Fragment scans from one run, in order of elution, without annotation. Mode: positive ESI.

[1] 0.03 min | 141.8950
60.9855=159,
69.0005=68,
98.9602=30,
99.9603=44,
100.9578=104,
102.0143=999,
103.0179=33,
115.0507=30,
123.0534=33,
127.0526=33,
130.0815=40

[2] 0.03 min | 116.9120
60.9875=89,
65.0398=117,
90.0380=77,
102.0133=999,
115.0562=184

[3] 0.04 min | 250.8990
130.9798=69,
133.9254=118,
140.0068=62,
146.9148=187,
149.9254=74,
152.9970=72,
160.9600=455,
161.9227=135,
161.9652=59,
172.9424=59,
178.9724=59,
187.9667=70,
189.9401=84,
192.9811=59,
193.9075=130,
204.9514=999,
208.1691=78,
210.9326=72,
211.0585=128,
219.2128=70,
222.9599=286,
234.0047=158

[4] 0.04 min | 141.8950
59.9328=44,
60.9879=343,
79.0013=41,
100.9634=39,
102.0136=999,
120.0148=185,
126.0411=58,
127.0573=91

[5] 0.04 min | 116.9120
59.0732=235,
60.9821=180,
102.0134=999

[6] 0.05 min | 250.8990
83.0034=149,
95.0860=122,
137.0145=83,
137.9682=193,
153.9109=86,
160.9584=475,
161.9188=169,
163.9152=76,
169.9475=69,
178.9660=96,
188.9048=176,
189.9210=69,
190.0169=88,
190.1547=110,
192.1652=73,
193.0106=95,
204.9507=999,
205.0388=164,
211.0514=110,
211.0709=73,
213.0457=69,
222.9605=316

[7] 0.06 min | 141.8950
60.9884=154,
100.9600=204,
101.9249=38,
101.9539=64,
101.9655=55,
102.0142=999,
102.9569=307,
103.0168=146,
103.9542=237,
104.0227=55,
104.9916=39,
113.0352=73,
120.0563=134,
123.0034=39,
126.0373=49

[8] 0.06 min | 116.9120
60.9870=425,
90.0407=136,
102.0152=999,
103.0103=244

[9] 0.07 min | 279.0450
161.9201=88,
173.0583=94,
201.0460=999,
241.8854=65

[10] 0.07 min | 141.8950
60.9862=195,
61.0701=91,
100.9582=157,
102.0136=999,
103.9561=77,
120.0189=60,
120.0288=46,
126.0317=27,
127.0505=155

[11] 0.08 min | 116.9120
61.0096=261,
90.0375=174,
98.9832=127,
102.0139=999

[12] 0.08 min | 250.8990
133.9248=104,
150.9606=244,
151.9494=140,
160.9615=888,
160.9987=129,
174.1032=119,
178.9769=162,
179.9728=129,
185.0730=201,
190.9101=165,
190.9471=108,
191.9718=144,
193.9061=114,
195.0945=104,
197.0384=129,
204.8101=119,
204.9502=999,
212.9508=143,
213.0279=244,
222.9615=333,
232.9857=108,
233.9050=205

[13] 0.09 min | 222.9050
58.0593=272,
68.9511=359,
73.8879=285,
93.0646=520,
97.9689=983,
137.9647=267,
141.9597=227,
142.9081=954,
145.0630=215,
159.0290=223,
160.9601=856,
161.9091=248,
165.0534=607,
183.0236=751,
183.9323=879,
185.2160=293,
197.1105=384,
204.9493=999,
206.0037=549,
206.0776=359,
207.0291=475,
208.0330=239

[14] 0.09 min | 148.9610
60.9847=54,
65.0379=21,
78.9973=183,
86.0185=435,
87.0223=22,
88.9783=190,
88.9872=78,
93.0349=134,
102.0116=136,
106.9928=40,
121.0280=122,
122.0308=36,
130.0070=999,
131.0112=90,
131.9970=52,
133.0006=36,
133.0255=24

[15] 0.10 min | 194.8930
60.9877=111,
88.9792=63,
98.9561=72,
103.0085=45,
106.9950=292,
110.9546=64,
113.0191=43,
116.9518=83,
116.9770=999,
123.9625=54,
125.9650=43,
132.0183=51,
134.1063=99,
153.0319=47,
154.9812=43,
156.9759=52,
157.0071=85,
157.9744=76,
158.0015=390,
158.9818=70,
159.0246=76,
185.8978=163

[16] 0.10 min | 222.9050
93.0643=234,
97.9683=901,
119.0569=210,
141.9621=554,
143.0298=200,
160.9015=265,
160.9172=254,
160.9613=919,
165.0545=436,
165.9261=260,
176.0034=241,
178.1260=447,
181.1557=282,
181.1899=452,
183.9352=688,
183.9711=272,
197.0950=390,
204.9527=999,
206.0096=932,
207.0267=426,
208.0702=477,
215.0573=257

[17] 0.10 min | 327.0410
98.9876=322,
146.0997=293,
172.8624=616,
181.8694=243,
186.8578=372,
187.1099=328,
192.9052=250,
201.8846=257,
202.8691=914,
216.8237=558,
216.9425=357,
218.8605=414,
218.8745=258,
224.9725=257,
226.8723=422,
234.9476=329,
246.8594=999,
256.0446=257,
266.8825=320,
270.1618=636,
287.0577=264,
297.0020=250

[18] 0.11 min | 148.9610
60.9868=42,
65.0361=38,
65.0432=36,
78.9960=451,
86.0185=230,
88.9808=625,
93.0288=44,
93.0359=58,
105.0302=66,
105.0383=35,
106.0292=31,
115.9894=39,
121.0305=80,
121.0610=20,
122.0297=22,
130.0068=999,
131.0131=119,
132.0600=20,
134.0215=71,
134.9972=35

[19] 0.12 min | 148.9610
60.9862=33,
65.0388=32,
68.9958=31,
78.9983=403,
79.0559=20,
86.0152=48,
86.0247=157,
88.9816=729,
93.0367=78,
94.0415=25,
96.0850=30,
102.0092=25,
102.0183=85,
105.0299=86,
105.0423=20,
108.0562=22,
116.9826=22,
121.0222=68,
121.0315=326,
122.0330=116,
130.0088=999,
131.0049=72

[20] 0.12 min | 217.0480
106.9951=616,
133.9219=293,
141.0163=344,
142.9060=501,
157.0988=307,
158.9024=278,
159.0161=556,
171.0182=293,
173.0869=309,
174.9858=247,
175.0551=278,
178.0939=232,
181.9119=239,
183.9323=741,
198.0208=324,
198.9886=255,
199.0148=347,
200.0893=262,
201.0341=620,
201.0488=999,
202.0679=386,
206.0892=247

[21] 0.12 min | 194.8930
51.9395=43,
72.9873=223,
78.9995=89,
106.9943=215,
113.9649=86,
114.9371=57,
114.9496=85,
116.9756=999,
125.9602=58,
138.9601=49,
147.9786=50,
154.9052=53,
155.0298=51,
157.0043=142,
157.1033=51,
158.0034=458,
163.1569=53,
167.0670=74,
169.0964=48,
169.9427=50,
173.0048=51,
173.0434=71

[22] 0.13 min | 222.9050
97.9691=999,
113.9652=269,
121.0606=275,
124.8941=503,
138.0708=684,
139.9940=275,
141.9946=377,
142.9036=639,
160.9190=325,
160.9593=410,
162.0157=409,
183.0032=344,
183.9287=501,
183.9421=514,
185.1325=480,
186.0800=333,
187.0152=352,
204.9555=569,
207.0267=455,
207.9755=403,
209.0340=403,
209.9645=365

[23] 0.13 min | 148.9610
65.0392=22,
78.9978=310,
86.0194=127,
88.9819=256,
93.0333=55,
102.0142=84,
106.0076=23,
106.9971=26,
110.0777=23,
116.9808=21,
121.0279=427,
122.0311=25,
130.0088=999,
131.0117=46

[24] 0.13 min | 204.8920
72.9881=87,
98.9515=137,
116.9650=100,
116.9775=179,
138.9650=411,
140.9518=266,
146.9709=300,
150.9510=124,
150.9911=95,
158.9678=91,
162.9980=116,
164.0021=106,
164.9043=273,
166.9555=999,
167.0036=150,
168.9461=259,
179.0865=146,
182.0364=106,
183.9178=91,
186.9606=109,
187.0563=160,
190.9860=98

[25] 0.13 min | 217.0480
80.9478=303,
104.9879=175,
116.9806=149,
131.0025=159,
131.0292=181,
142.9059=268,
145.0078=159,
147.9925=165,
156.0690=154,
159.0227=329,
160.9219=156,
178.9598=595,
183.9302=999,
185.0385=542,
191.1505=165,
192.9977=154,
200.0139=223,
200.1452=186,
201.0342=304,
201.0509=514,
202.1468=255,
202.1921=398

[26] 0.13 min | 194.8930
72.9353=85,
72.9888=327,
93.0457=65,
94.9424=53,
106.9938=126,
107.0017=58,
116.9776=999,
117.1169=164,
125.0260=76,
134.9652=78,
136.9846=57,
138.9634=90,
148.0247=84,
152.9631=95,
155.0283=81,
155.9638=184,
158.0012=223,
158.0199=58,
161.0889=58,
176.9540=58,
176.9962=69,
177.9560=124

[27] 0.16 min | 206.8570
106.9919=171,
126.9462=176,
134.0574=291,
138.9628=355,
145.0039=386,
156.9670=176,
156.9781=129,
161.0601=184,
164.9073=164,
164.9815=226,
166.9576=999,
166.9833=133,
168.9593=180,
169.0102=125,
178.0933=214,
184.9784=236,
189.0522=150,
190.9873=210,
190.9985=257,
191.0724=266,
192.9769=251,
193.1270=116

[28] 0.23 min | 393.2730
58.9642=999,
121.1033=564,
144.8185=293,
158.9032=326,
172.9921=359,
180.0599=387,
204.9338=381,
208.9586=359,
214.8533=558,
239.9511=271,
242.8126=260,
252.9241=326,
303.9524=282,
304.0185=286,
311.1712=718,
317.8045=249,
334.8438=354,
338.9307=842,
339.0861=249,
375.1885=282,
382.3417=376,
385.8538=271

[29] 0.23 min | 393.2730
135.1171=152,
179.0206=246,
183.0173=174,
240.8946=212,
270.8475=284,
272.9621=144,
276.8845=212,
281.1798=349,
287.0930=288,
291.0080=144,
291.3297=167,
292.9281=221,
293.0626=288,
294.8403=144,
296.7951=318,
311.1705=618,
330.0567=152,
338.9251=328,
338.9396=999,
345.3222=371,
366.2209=148,
368.9630=148

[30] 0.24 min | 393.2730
121.0376=271,
173.1298=279,
195.8315=286,
234.1138=339,
257.8821=437,
264.9866=331,
288.3460=309,
303.1747=362,
303.1928=999,
305.0156=324,
311.1500=667,
311.1780=644,
312.1796=304,
317.3506=399,
317.9320=460,
321.2589=655,
338.0579=331,
338.9349=665,
349.1975=414,
353.2272=309,
377.1674=633,
379.2273=602

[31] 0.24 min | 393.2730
139.9956=281,
147.1211=258,
191.8261=250,
201.9378=322,
238.9054=242,
246.8599=351,
248.9623=266,
255.0038=242,
258.9016=306,
276.8781=266,
281.9108=330,
311.1661=447,
311.1780=499,
334.8359=556,
334.9055=999,
338.9197=315,
338.9312=598,
343.9598=749,
349.0673=861,
349.1503=290,
352.8870=258,
353.2258=684

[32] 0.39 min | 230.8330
100.9928=90,
128.9445=262,
141.0939=74,
145.0185=332,
151.0090=86,
156.9597=87,
159.9591=89,
160.0786=74,
164.9841=93,
169.0452=78,
172.9335=760,
174.9653=117,
174.9750=120,
178.1083=97,
179.9843=129,
187.0283=125,
189.0398=256,
190.9435=999,
191.0127=84,
192.9724=163,
197.0392=106,
214.9141=101

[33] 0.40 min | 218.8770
87.0008=357,
107.9691=544,
131.0011=698,
131.0219=268,
136.9338=406,
136.9549=309,
139.9278=593,
140.0268=266,
141.0052=999,
160.9599=922,
160.9940=325,
162.1035=382,
176.9667=292,
178.9610=425,
183.9344=333,
183.9532=370,
185.0553=341,
201.0486=460,
201.0683=471,
202.0354=317,
204.9469=443,
204.9594=345

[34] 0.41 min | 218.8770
122.0097=199,
129.0195=372,
132.9179=174,
136.9277=199,
137.0123=186,
137.0644=199,
139.9562=180,
159.0205=248,
160.9581=323,
161.0055=217,
173.0175=180,
173.0808=329,
175.0519=271,
184.0574=316,
187.8811=272,
190.1247=230,
199.9252=323,
203.0650=186,
204.9491=887,
205.0812=211,
206.1121=261,
207.0370=999

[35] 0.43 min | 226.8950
90.9787=999,
137.9104=88,
150.9786=90

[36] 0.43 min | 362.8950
90.9765=999,
158.9603=260,
184.8873=45,
226.9533=80,
231.0918=41,
316.2183=30,
318.1673=21

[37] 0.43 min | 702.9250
90.9772=407,
158.9648=519,
161.0182=27,
226.9516=999,
227.9514=26,
294.9405=33,
362.9298=70,
430.9095=65

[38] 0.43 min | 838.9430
90.9777=164,
158.9655=353,
226.9514=999,
227.9554=23,
294.9373=58,
362.9247=239,
430.9088=79,
430.9273=23,
498.9052=24

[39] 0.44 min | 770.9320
90.9777=368,
158.9653=452,
161.0193=21,
226.9514=999,
294.9400=46,
362.9268=198,
430.9094=55

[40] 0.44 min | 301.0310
128.8735=821,
129.0554=999,
158.9924=529,
160.9926=304,
164.9337=274,
168.0040=862,
172.8561=274,
186.9019=298,
186.9162=701,
207.9132=309,
213.9361=249,
214.9184=255,
218.9413=333,
219.0083=451,
245.0803=272,
254.9441=372,
255.1561=980,
258.1415=332,
263.1284=470,
263.1619=314,
268.9857=274,
283.0507=333

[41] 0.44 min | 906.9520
90.9777=58,
158.9641=278,
226.9507=999,
227.9692=23,
272.9406=139,
294.9337=77,
296.9782=77,
362.8737=28,
362.9286=284,
363.0639=43,
363.9366=30,
364.0773=27,
417.8850=29,
430.9207=44,
452.8210=27,
480.8727=35,
519.9459=69,
542.7658=68,
552.7623=25,
566.8875=50,
702.8605=67,
852.7917=100

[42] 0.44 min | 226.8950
67.0540=472,
74.9531=514,
83.0810=411,
90.9461=353,
90.9787=999,
105.9427=444,
107.0794=406,
125.8979=388,
140.9605=388,
145.9308=832,
151.0392=416,
158.9666=527,
161.0152=527,
168.0161=639,
168.9451=416,
169.9987=550,
178.1006=805,
189.9393=525,
190.9989=358,
213.0883=412

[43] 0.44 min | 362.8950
90.9754=261,
90.9849=323,
145.0504=476,
150.0923=307,
158.9658=277,
226.1310=999,
226.9469=615,
247.1357=845,
255.8463=277,
275.0499=307,
278.8972=661,
280.8916=292,
283.1404=322,
294.9403=446,
308.8827=353,
317.9845=553,
319.2139=277,
319.8435=507,
323.1663=415,
323.2188=461,
344.2416=415,
344.8607=307

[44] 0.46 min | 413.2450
189.0194=399,
254.8763=207,
276.8976=192,
301.1385=999,
305.8448=230,
318.8914=538,
327.2193=226,
334.8463=261,
353.1894=173,
354.8338=514,
355.2452=192,
357.8084=163,
368.2498=168,
370.9457=173,
373.2543=187,
379.1873=240,
381.2556=235,
390.0918=307,
395.0573=490,
396.2726=259,
396.8871=288,
397.2625=158

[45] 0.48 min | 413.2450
95.0874=345,
163.1493=330,
194.0398=353,
300.8682=299,
301.1427=999,
310.2379=307,
311.7527=406,
311.8512=360,
318.9186=330,
322.9280=322,
326.8408=567,
328.1424=383,
328.8506=276,
328.8822=239,
336.4188=360,
350.9591=260,
353.2267=774,
355.8073=452,
367.0457=345,
394.2936=253,
395.0707=636,
397.1326=276

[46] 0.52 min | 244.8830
106.9875=85,
116.9802=121,
131.0033=999,
135.0238=110,
143.0290=150,
144.9116=110,
149.0141=316,
155.0024=105,
166.8885=319,
167.0623=81,
174.0114=231,
183.0443=76,
184.8981=774,
186.9108=228,
188.9048=668,
206.9145=418,
208.0929=112,
211.0580=72,
211.1857=119,
212.8835=121,
212.8980=507,
226.9803=106

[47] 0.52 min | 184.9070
97.9692=42,
98.9670=122,
99.0010=85,
101.0171=83,
102.9993=74,
108.9260=62,
116.0639=202,
117.0139=71,
119.9724=43,
120.9568=183,
124.9220=558,
126.9456=49,
139.9868=49,
142.9063=46,
142.9306=999,
142.9872=158,
142.9975=55,
144.9349=62,
145.0117=101,
145.1032=56,
146.0130=41,
159.1345=46

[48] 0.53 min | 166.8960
55.9341=59,
78.9991=98,
87.0147=498,
88.9831=74,
96.9613=702,
103.0036=583,
106.0098=51,
107.0753=67,
110.9740=75,
114.9727=146,
128.9498=407,
129.0125=295,
129.9829=170,
130.0091=597,
131.0024=999,
132.0074=61,
133.0137=122,
148.9858=54,
149.0058=205,
149.0167=677,
150.1181=58,
151.0625=71

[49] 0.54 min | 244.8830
87.0148=219,
98.9574=341,
106.0075=148,
120.9987=163,
131.0033=867,
131.0112=223,
143.0036=282,
143.0297=237,
149.0121=727,
160.8940=284,
160.9163=278,
161.1302=139,
167.0629=157,
172.9476=125,
174.0058=398,
184.9037=311,
187.0203=264,
188.9064=999,
192.9888=160,
202.0340=128,
206.9171=659,
229.0144=741

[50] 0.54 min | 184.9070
83.9673=33,
99.0011=102,
99.9692=60,
101.0184=329,
102.9528=46,
108.9246=75,
117.0141=132,
119.0329=36,
124.9202=178,
126.9587=41,
140.1382=49,
142.9328=500,
142.9887=65,
144.9020=44,
145.0085=999,
146.0040=128,
146.0135=41,
146.9710=107,
146.9992=35,
156.9706=73,
163.0211=49,
166.9314=56

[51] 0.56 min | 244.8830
100.9254=122,
116.9756=102,
128.0962=81,
131.0039=163,
131.1651=148,
132.9118=94,
144.9139=125,
146.0978=267,
163.9795=79,
166.9753=171,
183.0014=234,
184.8922=233,
184.9059=156,
188.9013=547,
188.9103=999,
194.0611=84,
194.9537=122,
206.0030=112,
206.9193=682,
207.9181=165,
212.8929=130,
229.0278=155

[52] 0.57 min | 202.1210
62.0609=55,
84.0829=34,
85.0635=34,
102.0925=999,
103.0964=39,
123.1189=75,
138.9091=28,
146.1215=107,
147.1246=22,
157.0341=24,
168.9202=23,
170.9350=48

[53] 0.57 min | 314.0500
97.0310=120,
135.9773=34,
136.0632=999,
137.0629=34,
143.0178=72,
144.0230=26,
157.0207=29,
179.0828=61,
217.1166=30,
217.9127=28,
230.9123=38,
238.9296=44,
242.8875=25,
248.0781=32,
255.8820=30,
270.9658=29,
271.0056=91,
275.0783=90,
278.0700=38,
285.1143=85,
296.0853=152,
298.0838=28

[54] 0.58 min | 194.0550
58.0665=38,
107.0494=322,
108.0560=47,
108.9762=45,
111.9884=56,
126.9479=34,
126.9842=45,
127.9755=104,
131.0043=39,
131.0329=52,
133.0915=33,
135.0451=999,
135.1058=41,
135.1501=81,
136.0522=145,
136.0744=33,
145.0095=64,
146.9743=60,
153.0152=55,
163.0384=89,
164.0360=34,
175.0558=83

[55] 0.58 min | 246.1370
115.0296=57,
129.0227=61,
129.9673=47,
135.0099=57,
141.0119=63,
144.9087=82,
144.9189=215,
157.0653=52,
160.9113=63,
161.1315=159,
166.9406=68,
167.9743=139,
185.0206=47,
186.9119=130,
188.9057=999,
189.9138=63,
204.1368=159,
204.9259=71,
205.0185=78,
206.9165=461,
215.0138=50,
231.0464=125

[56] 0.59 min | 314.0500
97.0315=142,
136.0610=999,
164.0552=106,
179.8466=48,
188.9079=43,
199.0507=58,
204.0993=44,
216.8700=71,
220.0788=74,
228.9112=59,
234.9438=45,
256.9140=45,
261.0951=63,
267.0772=79,
267.1021=63,
267.9471=59,
269.1285=58,
272.9201=48,
272.9488=52,
281.1414=92,
284.0592=74,
296.0896=73

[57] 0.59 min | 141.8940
60.9328=81,
60.9877=201,
100.9621=31,
102.0124=999,
103.9558=37,
104.0127=179,
106.9119=31,
113.0290=37,
115.0532=86,
117.0694=71,
120.0228=42,
121.9652=36,
124.9209=39

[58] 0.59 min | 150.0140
51.0260=146,
77.0432=102,
78.9997=146,
91.1065=126,
93.0118=291,
94.0413=122,
102.0141=126,
106.0435=199,
111.9759=126,
116.9796=205,
119.0388=269,
121.0294=394,
124.0785=212,
126.0634=311,
130.0100=97,
131.0115=245,
133.0591=230,
134.0579=463,
135.0289=139,
135.0424=106,
136.0152=999,
148.0610=205

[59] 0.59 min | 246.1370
116.9630=75,
117.9294=65,
120.0249=74,
144.9169=268,
146.1012=99,
153.0123=60,
155.0308=59,
160.0145=54,
169.0340=60,
173.0397=69,
183.0279=78,
187.0599=91,
188.9039=999,
189.9073=111,
197.0393=273,
201.0709=65,
206.9147=453,
206.9249=158,
207.0645=108,
208.9795=155,
209.0250=102,
229.9485=112

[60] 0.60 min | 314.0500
114.0018=194,
136.0645=999,
175.1139=353,
199.0993=199,
207.9366=226,
220.0971=204,
220.9258=234,
227.8662=214,
229.9173=209,
230.9651=239,
234.9452=259,
242.8946=324,
249.9439=189,
253.0523=239,
254.9272=500,
258.9548=289,
267.1196=244,
273.1394=219,
278.9695=448,
281.0657=339,
285.1263=369,
299.0894=189

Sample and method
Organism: Lecanicillium psalliotae
Acquired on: Xevo TQ MS
Strain: H35
Medium: brown rice
Study: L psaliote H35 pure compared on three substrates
